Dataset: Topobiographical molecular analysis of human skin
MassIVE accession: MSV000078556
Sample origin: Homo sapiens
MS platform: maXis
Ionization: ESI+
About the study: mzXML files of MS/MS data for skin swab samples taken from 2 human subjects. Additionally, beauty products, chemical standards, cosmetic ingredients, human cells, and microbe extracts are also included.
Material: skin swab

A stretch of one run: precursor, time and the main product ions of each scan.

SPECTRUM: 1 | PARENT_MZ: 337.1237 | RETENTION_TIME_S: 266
113.0724 | 100.0
127.9862 | 80.0
134.0437 | 88.0
147.0774 | 92.0
156.0047 | 96.0
217.0999 | 76.0
219.2083 | 76.0
265.1354 | 84.0
317.9145 | 88.0
335.1723 | 76.0
335.2314 | 52.0

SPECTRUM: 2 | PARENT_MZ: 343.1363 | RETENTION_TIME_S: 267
105.0321 | 22.6
133.0664 | 15.5
153.0169 | 23.0
163.0760 | 100.0
164.0786 | 19.5
171.0985 | 12.8
178.9946 | 12.8
181.0098 | 10.6
221.1819 | 11.5
252.1800 | 10.2
256.1642 | 13.7
270.0658 | 11.1
285.0728 | 11.9
286.0738 | 11.9
311.2253 | 16.4
313.0724 | 18.6
324.2174 | 19.0
341.2781 | 12.8

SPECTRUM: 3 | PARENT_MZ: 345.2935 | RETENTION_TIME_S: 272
105.0337 | 25.1
132.9940 | 4.9
163.0764 | 22.1
164.0779 | 4.7
165.0650 | 4.7
178.0996 | 5.2
180.1057 | 5.2
199.0820 | 7.3
209.1190 | 9.4
226.2159 | 100.0
227.2187 | 18.3
231.1101 | 5.4
240.2342 | 6.1
253.1063 | 4.9
299.2290 | 5.6
327.1700 | 5.2
337.4112 | 5.4
343.2305 | 6.6

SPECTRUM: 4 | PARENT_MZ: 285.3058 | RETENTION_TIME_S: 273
95.0843 | 4.7
105.0328 | 5.1
117.0906 | 3.8
125.0991 | 4.9
129.0909 | 3.8
139.1158 | 4.2
157.9903 | 4.3
183.1725 | 3.4
226.2493 | 4.0
237.0989 | 3.0
240.2324 | 100.0
241.2361 | 22.1
242.2432 | 5.5
243.9608 | 5.1
268.2559 | 4.2

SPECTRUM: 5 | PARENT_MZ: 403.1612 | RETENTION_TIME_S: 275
105.0327 | 46.0
209.0643 | 50.0
229.1442 | 48.0
284.0692 | 64.0
287.0557 | 72.0
296.0725 | 100.0
299.0569 | 74.0
314.0343 | 50.0
315.0858 | 54.0
325.0764 | 50.0
326.0793 | 88.0
329.0659 | 86.0
330.0745 | 50.0
337.1033 | 72.0
341.0986 | 48.0
343.0770 | 68.0
357.0559 | 80.0
387.1077 | 54.0

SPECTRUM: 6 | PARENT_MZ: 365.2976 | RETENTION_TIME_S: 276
109.0996 | 6.3
126.0523 | 64.8
132.0783 | 6.9
189.0920 | 6.6
240.2315 | 19.6
261.9499 | 7.2
262.2137 | 100.0
262.2667 | 6.3
263.2182 | 27.9
277.1727 | 7.5
281.2234 | 6.6
304.0006 | 6.3
307.2714 | 81.5
308.2778 | 18.7
321.2878 | 9.8
351.2226 | 6.3
358.1194 | 6.9
363.2781 | 6.3

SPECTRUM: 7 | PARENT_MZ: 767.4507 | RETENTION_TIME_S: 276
183.1743 | 7.2
199.0538 | 4.7
199.1267 | 4.7
221.1384 | 5.7
240.2317 | 24.4
241.2381 | 8.9
262.2150 | 13.6
307.2724 | 19.3
308.2802 | 8.7
343.2947 | 12.5
365.2765 | 100.0
366.2808 | 35.8
388.7332 | 5.7
405.2231 | 4.7
495.7448 | 5.1
576.2667 | 6.1
697.5419 | 4.9
765.5279 | 6.4

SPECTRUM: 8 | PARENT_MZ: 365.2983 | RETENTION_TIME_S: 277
123.1123 | 7.3
126.0525 | 29.1
127.0635 | 8.0
135.1231 | 9.5
148.9544 | 8.7
152.0372 | 8.4
178.1285 | 8.7
240.2328 | 100.0
241.2335 | 12.0
262.2133 | 24.0
263.2288 | 7.3
285.1599 | 7.3
307.2716 | 46.2
308.2745 | 11.6
344.1160 | 9.8
362.6899 | 7.6
362.7705 | 32.4
363.7733 | 8.7

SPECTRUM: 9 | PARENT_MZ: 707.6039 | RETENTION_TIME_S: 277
126.0515 | 7.6
175.0717 | 2.3
240.2321 | 7.0
262.2146 | 23.4
263.2166 | 2.6
299.3034 | 3.9
307.2723 | 11.5
308.2738 | 2.3
362.2697 | 2.8
365.2790 | 100.0
366.2820 | 24.2
367.2828 | 2.6
533.4099 | 2.5
704.5652 | 4.8
705.0563 | 3.8

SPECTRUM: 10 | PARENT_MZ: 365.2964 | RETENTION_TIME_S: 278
121.0370 | 41.4
149.0199 | 17.2
158.1252 | 16.4
214.0931 | 18.7
240.2285 | 27.3
256.9701 | 16.4
262.2129 | 31.2
263.2192 | 54.7
307.2708 | 35.9
308.2897 | 17.2
313.1716 | 17.2
322.1934 | 16.4
326.1489 | 18.0
334.2630 | 20.3
349.2114 | 100.0
363.1964 | 17.2
363.2506 | 25.8
363.2809 | 18.0

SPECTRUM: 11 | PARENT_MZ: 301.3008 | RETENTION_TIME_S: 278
240.2320 | 100.0
241.2345 | 18.6
257.2475 | 2.1

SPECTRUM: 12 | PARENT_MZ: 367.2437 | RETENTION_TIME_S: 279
109.1004 | 16.3
115.0536 | 8.4
121.0402 | 26.2
151.0975 | 8.0
161.0992 | 9.1
165.0630 | 12.2
175.1482 | 7.6
198.0174 | 8.7
201.9281 | 9.1
211.1132 | 8.0
277.1729 | 8.0
307.2784 | 22.0
309.2774 | 9.1
313.2141 | 7.6
329.1866 | 7.6
349.2098 | 58.2
365.1367 | 100.0
365.2780 | 14.5

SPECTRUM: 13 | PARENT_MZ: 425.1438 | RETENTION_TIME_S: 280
111.0855 | 61.3
132.1103 | 52.3
148.9617 | 52.3
161.0966 | 45.5
175.1481 | 45.5
189.0920 | 45.5
217.0834 | 50.0
233.1279 | 45.5
252.0192 | 56.8
267.1237 | 45.5
313.1505 | 56.8
355.0146 | 50.0
367.0536 | 56.8
373.1541 | 47.7
395.0814 | 70.4
396.0703 | 52.3
410.0989 | 100.0
423.2259 | 59.1

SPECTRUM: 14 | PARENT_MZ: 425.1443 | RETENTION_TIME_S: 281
109.1017 | 38.0
123.1146 | 42.0
171.0753 | 56.0
174.1340 | 42.0
194.1808 | 42.0
237.1584 | 48.0
259.0812 | 40.0
270.1445 | 44.0
327.2433 | 42.0
329.1215 | 44.0
364.0242 | 44.0
365.1378 | 48.0
396.0799 | 40.0
405.1791 | 46.0
410.0960 | 100.0
411.0938 | 68.0
423.1958 | 80.0
423.2429 | 60.0

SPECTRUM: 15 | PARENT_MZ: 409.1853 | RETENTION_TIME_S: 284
98.0695 | 27.9
107.0767 | 29.4
123.0836 | 38.2
135.0746 | 29.4
139.0601 | 33.8
150.1360 | 30.9
181.0889 | 27.9
191.1040 | 33.8
203.0370 | 30.9
211.0611 | 38.2
225.1321 | 27.9
245.1514 | 32.3
319.2134 | 27.9
320.0807 | 30.9
346.0256 | 54.4
356.1281 | 29.4
373.2348 | 32.3
407.2513 | 100.0

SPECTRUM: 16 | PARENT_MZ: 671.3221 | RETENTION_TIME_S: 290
95.0629 | 63.6
124.0826 | 66.7
139.0782 | 69.7
154.9413 | 72.7
163.0404 | 63.6
179.1091 | 66.7
185.7822 | 84.8
196.0609 | 63.6
357.2057 | 72.7
391.9109 | 72.7
416.2145 | 66.7
455.1227 | 100.0
457.2534 | 69.7
563.2780 | 69.7
635.8287 | 93.9
650.3640 | 69.7
651.3170 | 84.8
655.3447 | 81.8

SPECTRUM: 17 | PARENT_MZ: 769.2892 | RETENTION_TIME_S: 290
129.0673 | 9.6
133.0902 | 10.9
141.0736 | 10.0
149.0248 | 10.9
250.1637 | 10.9
258.0549 | 13.0
335.2204 | 69.4
336.2215 | 28.4
337.1057 | 100.0
337.2229 | 11.3
337.8604 | 11.3
338.1078 | 53.6
338.1653 | 9.6
341.2060 | 19.3
425.0809 | 28.9
455.1310 | 79.9
456.1365 | 23.0
587.7298 | 10.0

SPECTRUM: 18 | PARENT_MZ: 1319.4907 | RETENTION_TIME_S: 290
225.1261 | 2.1
282.1565 | 2.1
425.0845 | 18.9
426.0836 | 2.7
432.8617 | 2.3
440.1101 | 29.9
441.1149 | 6.1
442.1244 | 2.4
454.9817 | 2.5
455.1320 | 100.0
456.1345 | 21.0
457.1392 | 7.6
473.1454 | 3.8
722.9312 | 2.1
887.2732 | 65.0
888.2753 | 25.6
889.2834 | 12.8
890.2925 | 3.5

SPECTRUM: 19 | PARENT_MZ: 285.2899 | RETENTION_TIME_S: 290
97.1013 | 39.2
101.0611 | 64.7
109.9444 | 39.2
151.1047 | 39.2
173.1515 | 37.2
184.0735 | 37.2
192.1609 | 41.2
199.0594 | 37.2
209.0470 | 51.0
209.1476 | 41.2
237.0052 | 43.1
240.2349 | 45.1
253.0112 | 37.2
259.0331 | 54.9
267.0761 | 45.1
268.2635 | 100.0
283.1225 | 39.2
283.2630 | 43.1

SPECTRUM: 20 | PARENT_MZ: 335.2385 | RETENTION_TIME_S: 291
106.0376 | 37.7
109.0644 | 51.0
121.0409 | 41.5
123.0418 | 41.5
149.0582 | 39.6
151.0706 | 35.8
155.1047 | 58.5
163.0760 | 41.5
210.1177 | 35.8
241.1152 | 51.0
281.1890 | 37.7
288.2337 | 39.6
317.0999 | 43.4
328.9088 | 43.4
330.8298 | 39.6
333.1644 | 34.0
333.2057 | 100.0

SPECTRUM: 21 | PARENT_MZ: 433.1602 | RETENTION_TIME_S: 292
100.0742 | 40.7
147.0712 | 39.0
178.0682 | 52.5
215.0700 | 57.6
217.0796 | 42.4
289.0760 | 67.8
309.0339 | 52.5
315.0512 | 50.8
327.0504 | 54.2
340.0552 | 39.0
342.0705 | 49.1
345.0546 | 100.0
346.0673 | 50.8
346.1256 | 42.4
359.0786 | 45.7
360.0822 | 44.1
371.0719 | 39.0
418.1257 | 59.3

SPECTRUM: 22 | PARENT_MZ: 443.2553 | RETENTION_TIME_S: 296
109.0644 | 9.3
125.1102 | 8.1
155.0825 | 11.2
161.9886 | 7.3
207.1542 | 7.3
225.0368 | 8.5
235.1450 | 9.6
257.1775 | 7.3
307.1843 | 8.1
385.1716 | 10.8
391.3839 | 7.3
394.2091 | 8.5
399.1691 | 100.0
400.1729 | 12.7
401.1905 | 13.9
423.1795 | 7.7
441.2035 | 7.3
441.2723 | 7.3

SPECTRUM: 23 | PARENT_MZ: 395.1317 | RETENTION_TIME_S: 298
99.0386 | 38.8
111.0805 | 49.0
251.2024 | 40.8
255.1059 | 51.0
310.1671 | 40.8
311.1764 | 49.0
329.1791 | 42.8
351.1368 | 53.1
352.0091 | 40.8
361.6533 | 46.9
373.1387 | 44.9
374.2148 | 46.9
375.2000 | 55.1
375.3117 | 40.8
377.2361 | 42.8
380.0915 | 100.0
385.7402 | 51.0
393.2971 | 40.8

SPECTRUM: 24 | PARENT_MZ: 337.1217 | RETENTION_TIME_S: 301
123.0814 | 41.5
132.0532 | 41.5
135.1208 | 35.8
153.1252 | 39.6
163.1419 | 37.7
211.1102 | 35.8
223.0933 | 37.7
250.1209 | 41.5
277.2190 | 45.3
278.2495 | 45.3
321.2591 | 39.6
335.1448 | 37.7
335.2215 | 100.0

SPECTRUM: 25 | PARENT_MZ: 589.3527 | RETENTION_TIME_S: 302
111.0807 | 12.1
213.1128 | 21.8
227.1279 | 29.0
231.1165 | 9.1
245.1397 | 10.0
383.2084 | 26.6
384.2127 | 13.6
397.2293 | 15.4
401.2159 | 100.0
402.2202 | 36.0
403.2106 | 8.8
415.2282 | 57.1
536.3032 | 10.9
553.3025 | 55.3
554.2995 | 11.2
555.3098 | 16.0
571.3094 | 41.1
572.3132 | 19.3

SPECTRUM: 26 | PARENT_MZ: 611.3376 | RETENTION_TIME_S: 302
125.0954 | 100.0
157.0868 | 51.1
185.0944 | 58.1
229.1621 | 53.5
231.1437 | 65.1
249.1174 | 48.8
251.1298 | 44.2
326.1774 | 53.5
337.1606 | 53.5
369.1399 | 44.2
371.2208 | 46.5
417.2319 | 74.4
465.7996 | 44.2
481.2440 | 53.5
516.3524 | 48.8
551.3138 | 37.2
577.3884 | 46.5
608.4304 | 34.9

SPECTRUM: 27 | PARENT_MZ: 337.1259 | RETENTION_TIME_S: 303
119.0824 | 52.6
123.0770 | 55.2
128.0627 | 57.9
155.1046 | 60.5
164.0166 | 55.2
203.1061 | 50.0
207.0137 | 60.5
217.1262 | 71.0
219.8887 | 52.6
235.1722 | 52.6
256.1229 | 52.6
257.1453 | 55.2
263.0740 | 52.6
267.0261 | 63.2
276.1672 | 60.5
295.1978 | 71.0
335.1212 | 100.0
335.1978 | 57.9

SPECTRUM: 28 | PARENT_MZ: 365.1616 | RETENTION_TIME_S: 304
122.0579 | 62.5
158.0764 | 46.9
211.0929 | 62.5
231.1378 | 62.5
234.0273 | 75.0
234.1156 | 62.5
241.0812 | 59.4
261.1782 | 59.4
285.2978 | 59.4
287.0803 | 59.4
294.1673 | 62.5
324.1692 | 59.4
348.2516 | 100.0
350.2601 | 53.1
363.2203 | 59.4
363.2469 | 78.1

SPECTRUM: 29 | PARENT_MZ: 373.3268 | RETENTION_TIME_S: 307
116.0686 | 7.5
121.1014 | 5.6
147.0387 | 7.2
147.0845 | 6.9
152.9160 | 6.9
199.1462 | 6.3
217.0763 | 6.0
226.0875 | 7.2
254.2472 | 100.0
255.2477 | 14.7
267.1039 | 6.0
313.2142 | 12.9
314.0586 | 6.9
323.0717 | 8.8
355.2876 | 4.1
371.2398 | 6.3
371.2820 | 6.3
371.3299 | 9.4

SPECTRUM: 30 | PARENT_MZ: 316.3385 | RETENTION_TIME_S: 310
94.0691 | 47.5
105.0305 | 45.0
106.0845 | 90.0
125.0945 | 55.0
129.0591 | 50.0
147.0822 | 57.5
149.0577 | 100.0
177.0952 | 55.0
179.1092 | 62.5
189.1193 | 50.0
193.1570 | 50.0
199.0733 | 47.5
201.1264 | 52.5
282.2804 | 42.5

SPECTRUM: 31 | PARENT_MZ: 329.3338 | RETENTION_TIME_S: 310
105.0286 | 5.5
105.0673 | 3.7
107.0884 | 5.1
115.9787 | 3.9
121.0955 | 4.9
149.0605 | 8.0
150.1019 | 4.7
179.9962 | 3.9
211.2055 | 4.5
212.0645 | 3.7
259.2443 | 3.7
263.1224 | 3.7
268.2635 | 100.0
269.2653 | 23.6
270.2766 | 3.7
286.2892 | 3.7
309.1665 | 3.7
311.1483 | 5.3

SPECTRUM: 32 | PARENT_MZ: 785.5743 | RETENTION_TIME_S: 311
268.2641 | 100.0
269.2670 | 20.3
371.3272 | 99.0
372.3300 | 21.4
373.3327 | 2.1
437.1942 | 2.1

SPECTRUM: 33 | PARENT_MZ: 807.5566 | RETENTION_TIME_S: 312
127.0523 | 2.2
133.0879 | 2.6
161.0941 | 2.2
218.0032 | 2.2
268.2657 | 10.8
269.2662 | 2.2
290.2443 | 7.3
291.2455 | 3.9
318.3083 | 2.2
335.3006 | 18.4
336.3089 | 2.7
390.8023 | 2.2
393.3083 | 100.0
394.3119 | 25.4
395.3162 | 3.2
409.2770 | 2.5
416.2065 | 2.2
437.1955 | 3.4

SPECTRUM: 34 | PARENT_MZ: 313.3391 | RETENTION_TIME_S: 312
95.0823 | 25.3
105.0325 | 25.3
119.0868 | 25.3
120.0303 | 24.1
125.0990 | 24.1
145.1022 | 27.8
149.0589 | 82.3
159.9681 | 31.6
239.2018 | 25.3
245.0892 | 24.1
259.2155 | 27.8
261.2489 | 29.1
267.7284 | 25.3
268.2670 | 100.0
269.2628 | 44.3
293.2440 | 25.3
294.2049 | 25.3
296.2545 | 24.1

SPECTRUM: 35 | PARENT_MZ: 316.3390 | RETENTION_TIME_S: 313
105.0329 | 32.1
106.0383 | 13.3
106.0872 | 13.3
121.1021 | 15.2
143.0594 | 12.7
147.1208 | 15.8
149.0593 | 100.0
161.1268 | 12.1
171.0675 | 12.1
181.1183 | 11.5
233.0885 | 13.9
251.1961 | 14.5
269.2661 | 18.8
273.0901 | 13.9
278.2213 | 12.7
279.2287 | 15.2
281.2689 | 13.9
314.3256 | 42.4

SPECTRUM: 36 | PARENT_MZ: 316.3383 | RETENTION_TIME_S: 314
105.0304 | 24.3
149.0591 | 100.0
151.0704 | 20.0
174.1233 | 20.0
184.1057 | 18.3
195.1794 | 18.3
211.0466 | 19.1
236.0359 | 17.4
243.1693 | 18.3
254.2523 | 20.9
255.2265 | 24.3
260.1734 | 17.4
261.1524 | 22.6
261.1909 | 17.4
269.2684 | 18.3
279.0923 | 20.0
279.2328 | 21.7
291.1470 | 22.6

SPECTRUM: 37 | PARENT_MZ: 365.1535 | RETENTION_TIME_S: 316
95.0609 | 84.6
109.0663 | 80.8
165.9241 | 80.8
175.1111 | 76.9
191.1094 | 76.9
192.0036 | 92.3
217.1994 | 88.5
275.2010 | 73.1
303.0443 | 73.1
305.0655 | 84.6
331.1911 | 76.9
345.3195 | 69.3
348.2589 | 100.0
350.2467 | 73.1
362.3264 | 80.8
363.2136 | 76.9

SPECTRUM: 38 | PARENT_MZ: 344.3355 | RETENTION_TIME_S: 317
93.0613 | 9.4
95.0802 | 8.9
105.0334 | 17.9
112.0788 | 8.9
143.1068 | 10.6
163.0745 | 99.6
180.1454 | 8.9
225.2213 | 15.4
240.2313 | 15.4
242.1687 | 8.9
266.1786 | 12.2
278.2845 | 34.5
285.1799 | 9.4
308.2945 | 100.0
309.2968 | 17.1
312.1342 | 11.4
324.1517 | 9.4
326.3054 | 15.4

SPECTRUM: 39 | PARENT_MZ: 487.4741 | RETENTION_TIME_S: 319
131.0816 | 7.1
209.1475 | 6.5
226.2130 | 8.2
228.2060 | 7.4
229.1621 | 7.1
243.0991 | 13.2
244.2269 | 100.0
245.1527 | 17.7
245.2303 | 27.6
246.1485 | 7.9
263.1224 | 9.4
266.2087 | 18.8
267.2103 | 7.1
268.2132 | 7.1
269.0213 | 7.1
303.0444 | 7.6
309.2084 | 7.1
368.2504 | 7.1

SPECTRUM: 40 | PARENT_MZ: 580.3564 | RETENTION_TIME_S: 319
123.0814 | 6.1
179.0425 | 6.1
184.0005 | 6.1
191.1039 | 7.0
199.1724 | 5.9
202.0183 | 7.0
204.0097 | 5.9
265.1354 | 5.9
297.2441 | 6.7
335.2191 | 28.8
336.2193 | 9.5
337.1042 | 100.0
337.1479 | 6.1
338.1050 | 41.1
339.1114 | 9.8
525.3546 | 6.7
561.5378 | 6.1
577.3216 | 6.1

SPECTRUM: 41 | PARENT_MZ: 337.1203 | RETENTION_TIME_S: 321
137.1343 | 100.0
199.1519 | 79.2
245.0642 | 95.9
248.0894 | 95.9
255.1408 | 87.5
277.1130 | 79.2
306.7034 | 100.0
335.2209 | 95.9

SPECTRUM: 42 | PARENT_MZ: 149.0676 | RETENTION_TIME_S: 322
105.0328 | 100.0
106.0332 | 7.7
107.0390 | 9.1
121.0693 | 11.1

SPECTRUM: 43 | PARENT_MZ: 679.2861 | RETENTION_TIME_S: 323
181.0941 | 8.7
195.0322 | 8.7
217.0999 | 8.3
227.1321 | 7.9
227.1801 | 7.9
296.1962 | 9.5
334.0849 | 9.9
337.1027 | 75.9
338.1107 | 16.6
363.2113 | 9.1
364.8741 | 8.3
365.1354 | 100.0
366.1330 | 22.1
426.2645 | 8.7
466.7270 | 9.9
480.2503 | 9.9
483.6984 | 8.3
675.3986 | 8.3

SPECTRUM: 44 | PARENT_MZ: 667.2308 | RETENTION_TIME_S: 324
149.0544 | 10.3
168.9960 | 4.7
181.1557 | 4.7
287.1207 | 5.4
335.1941 | 5.4
337.1082 | 5.6
342.0832 | 6.3
351.2204 | 6.5
353.0794 | 100.0
354.0825 | 21.5
354.7111 | 4.9
355.0788 | 13.3
356.0741 | 7.9
357.6603 | 4.9
374.1725 | 4.9
512.2586 | 4.9
513.2490 | 5.1
665.2172 | 4.9

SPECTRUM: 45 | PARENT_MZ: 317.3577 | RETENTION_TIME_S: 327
105.0330 | 38.8
106.0373 | 5.7
120.0869 | 5.9
141.1610 | 5.4
149.0599 | 100.0
150.0639 | 5.9
209.1131 | 5.4
235.0596 | 5.4
298.3148 | 5.7

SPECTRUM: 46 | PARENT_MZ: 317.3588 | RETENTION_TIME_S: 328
93.0671 | 3.5
102.8638 | 3.5
105.0331 | 13.5
105.0714 | 3.5
121.1087 | 3.8
137.0923 | 2.9
149.0596 | 100.0
150.0619 | 23.6
151.1120 | 3.1
199.1266 | 3.1
213.1777 | 3.4
221.2271 | 3.1
244.1096 | 2.9
245.2260 | 3.2
263.2385 | 3.7
279.2352 | 2.9
298.3077 | 3.7
299.2685 | 3.8

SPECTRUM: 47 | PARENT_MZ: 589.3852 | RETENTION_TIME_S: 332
120.9573 | 15.8
227.1291 | 7.9
234.1246 | 8.3
258.2370 | 6.2
289.1426 | 100.0
290.1441 | 21.6
291.1474 | 19.1
301.2094 | 7.9
305.1141 | 7.9
306.1708 | 6.6
311.1161 | 5.4
333.2026 | 6.2
385.2248 | 9.1
399.2338 | 14.1
475.3369 | 5.8
557.3291 | 9.1
569.3176 | 6.2
569.3568 | 11.2

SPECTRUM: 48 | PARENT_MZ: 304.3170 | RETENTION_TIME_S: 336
91.0526 | 15.2
105.0714 | 22.9
107.0843 | 20.0
123.1145 | 18.1
136.9201 | 20.0
193.1018 | 21.0
199.1519 | 20.0
212.2344 | 100.0
214.0262 | 18.1
244.1251 | 21.9

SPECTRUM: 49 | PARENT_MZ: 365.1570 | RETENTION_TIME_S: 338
106.9628 | 4.6
135.1138 | 4.0
151.0630 | 4.2
167.0836 | 5.0
173.1565 | 4.2
182.0799 | 4.0
190.9554 | 4.0
191.1121 | 5.0
197.1591 | 4.4
222.9714 | 4.6
226.0606 | 4.6
229.1921 | 4.0
308.1010 | 5.2
324.1303 | 4.2
329.2618 | 4.2
359.1417 | 8.2
362.9359 | 4.2
363.1566 | 100.0

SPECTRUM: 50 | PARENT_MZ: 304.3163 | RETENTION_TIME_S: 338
91.0548 | 100.0
199.0741 | 66.7
205.1528 | 45.2
212.2421 | 92.8
212.2642 | 47.6
245.8676 | 54.8
247.2412 | 52.4
265.1417 | 45.2
270.6967 | 50.0
302.2834 | 45.2

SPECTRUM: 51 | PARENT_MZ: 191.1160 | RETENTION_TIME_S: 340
91.0565 | 21.3
105.9699 | 22.5
107.0502 | 19.1
115.0550 | 56.2
117.0710 | 22.5
125.9599 | 16.8
135.0800 | 100.0
137.0852 | 21.3
145.0653 | 21.3
147.0792 | 24.7
150.0165 | 23.6
161.0927 | 23.6
165.0928 | 28.1
173.0932 | 15.7

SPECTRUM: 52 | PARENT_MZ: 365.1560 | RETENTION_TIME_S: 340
243.0989 | 7.1
249.1550 | 5.2
268.1577 | 5.2
268.2163 | 5.5
275.1998 | 6.0
323.1609 | 6.9
325.8757 | 5.5
363.1567 | 100.0

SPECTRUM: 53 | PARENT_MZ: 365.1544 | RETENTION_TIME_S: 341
148.1207 | 32.3
246.0266 | 30.6
267.1786 | 30.6
289.1758 | 35.5
294.8972 | 30.6
305.1036 | 35.5
313.1854 | 30.6
330.1498 | 33.9
348.2811 | 30.6
363.1577 | 100.0
363.2445 | 32.3

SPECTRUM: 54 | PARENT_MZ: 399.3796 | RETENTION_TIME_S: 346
99.1159 | 2.3
106.0418 | 2.3
107.0494 | 2.7
135.0809 | 5.9
191.1038 | 6.6
192.1169 | 2.8
193.1213 | 3.0
209.1211 | 2.3
250.9349 | 2.8
279.2322 | 3.1
281.1591 | 2.7
284.2513 | 2.6
296.2952 | 100.0
297.2981 | 23.8
298.2976 | 4.5
338.1604 | 2.8
379.3112 | 2.6
397.1714 | 2.8

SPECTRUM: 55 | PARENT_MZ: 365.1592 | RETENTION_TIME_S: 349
166.0907 | 45.4
190.0911 | 61.3
199.1715 | 56.8
203.1389 | 45.4
283.2210 | 52.3
283.2562 | 54.5
283.9325 | 56.8
307.0897 | 100.0
312.9675 | 47.7
327.2268 | 43.2
329.2738 | 31.8
345.1569 | 43.2
363.2537 | 45.4

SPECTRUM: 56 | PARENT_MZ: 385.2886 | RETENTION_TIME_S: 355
115.0919 | 38.2
130.9952 | 38.2
136.9853 | 34.5
138.0823 | 34.5
141.0907 | 36.4
182.1178 | 100.0
213.1081 | 34.5
240.2300 | 38.2
266.8606 | 36.4
311.1896 | 30.9
361.0487 | 38.2

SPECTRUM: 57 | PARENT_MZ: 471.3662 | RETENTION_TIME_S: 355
133.0862 | 7.5
141.1620 | 5.2
177.1104 | 6.6
221.1381 | 12.1
229.2138 | 8.1
232.1273 | 8.5
273.2420 | 5.3
392.7463 | 5.5
395.7316 | 5.3
453.3350 | 5.0
454.3154 | 5.8
462.8277 | 100.0
463.3289 | 38.9
463.8327 | 19.3
464.3303 | 6.6
465.3056 | 33.5
465.8068 | 29.5
466.3072 | 9.4

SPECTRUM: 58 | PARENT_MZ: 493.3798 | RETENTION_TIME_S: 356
89.0595 | 8.7
124.0826 | 8.7
133.0841 | 14.2
177.1102 | 9.0
229.2184 | 12.2
241.1121 | 9.0
321.2022 | 9.7
342.1992 | 8.3
362.7280 | 8.3
406.2574 | 13.2
414.7568 | 11.8
484.8410 | 100.0
485.3416 | 42.7
485.8411 | 30.6
487.3177 | 21.5
487.8191 | 32.3
490.3477 | 36.8
491.3522 | 13.9

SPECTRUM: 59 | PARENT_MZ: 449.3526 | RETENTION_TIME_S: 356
102.0649 | 7.4
117.0905 | 6.1
133.0854 | 8.3
229.2180 | 9.3
265.1647 | 6.8
273.2431 | 6.2
362.2285 | 10.0
370.7322 | 9.3
432.3038 | 8.0
432.8037 | 12.1
440.8138 | 100.0
441.3144 | 32.3
441.8108 | 17.7
442.3148 | 6.2
443.2932 | 32.2
443.7911 | 17.1
446.3191 | 16.1
447.3175 | 7.7

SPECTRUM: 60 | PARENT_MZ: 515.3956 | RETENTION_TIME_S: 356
102.0669 | 21.3
133.0846 | 43.4
152.1084 | 16.9
157.0196 | 16.2
267.8586 | 19.1
297.6901 | 17.6
298.1637 | 17.6
362.1300 | 24.3
436.7961 | 19.1
495.3451 | 27.2
502.3002 | 16.9
506.8541 | 100.0
507.3562 | 82.4
509.3268 | 38.2
509.8360 | 27.9
510.4021 | 19.9
512.3875 | 27.2
513.3857 | 30.9
